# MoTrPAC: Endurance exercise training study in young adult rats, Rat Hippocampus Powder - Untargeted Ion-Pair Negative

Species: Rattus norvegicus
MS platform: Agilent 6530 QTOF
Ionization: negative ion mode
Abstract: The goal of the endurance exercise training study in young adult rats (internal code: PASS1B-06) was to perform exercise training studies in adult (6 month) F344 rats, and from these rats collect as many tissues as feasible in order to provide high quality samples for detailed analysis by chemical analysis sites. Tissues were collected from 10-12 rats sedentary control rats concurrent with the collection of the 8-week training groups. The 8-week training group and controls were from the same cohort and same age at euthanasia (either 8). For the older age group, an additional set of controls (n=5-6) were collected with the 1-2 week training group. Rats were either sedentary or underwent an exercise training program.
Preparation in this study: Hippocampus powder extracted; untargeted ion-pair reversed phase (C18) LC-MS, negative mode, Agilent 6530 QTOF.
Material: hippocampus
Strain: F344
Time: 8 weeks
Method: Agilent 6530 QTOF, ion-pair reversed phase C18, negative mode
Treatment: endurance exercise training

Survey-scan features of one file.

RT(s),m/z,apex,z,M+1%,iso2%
67,1157.943,5.6e3,1,95,43
67,322.021,5.6e3,-,-,-
67,1064.941,5.6e3,-,-,-
67,666.029,5.4e3,-,-,-
67,404.030,5.4e3,-,-,-
67,1162.927,5.4e3,2,71,-
68,59.018,1.8e4,-,-,-
68,142.029,9.1e3,-,-,-
68,1023.932,6.1e3,-,-,-
74,145.062,6.7e4,1,8,-
74,402.165,3.7e4,-,-,-
74,214.049,1.9e4,-,-,-
74,471.152,1.3e4,-,-,-
74,659.267,1.1e4,-,-,-
74,325.125,9.2e3,-,-,-
75,381.110,7.2e4,1,15,7
75,631.139,5.0e4,-,-,-
75,756.153,4.4e4,-,-,-
75,506.123,2.6e4,-,-,-
75,589.092,1.7e4,-,-,-
75,846.194,1.5e4,-,-,-
75,971.209,1.5e4,-,-,-
75,721.180,1.4e4,-,-,-
75,633.137,8.7e3,-,-,-
76,499.052,4.5e4,1,13,23
76,881.166,3.8e4,-,-,-
76,749.081,3.5e4,-,-,-
76,624.066,2.7e4,-,-,-
77,249.022,1.1e5,1,7,9
77,630.121,5.0e4,-,-,-
77,505.106,4.8e4,-,-,-
77,636.176,4.3e4,-,-,-
77,637.191,2.9e4,-,-,-
77,892.260,2.4e4,-,-,-
77,762.208,2.1e4,-,-,-
77,761.191,2.0e4,-,-,-
77,768.262,1.2e4,-,-,-
77,79.958,9.3e3,-,-,-
77,339.064,7.2e3,-,-,-
77,595.148,6.6e3,-,-,-
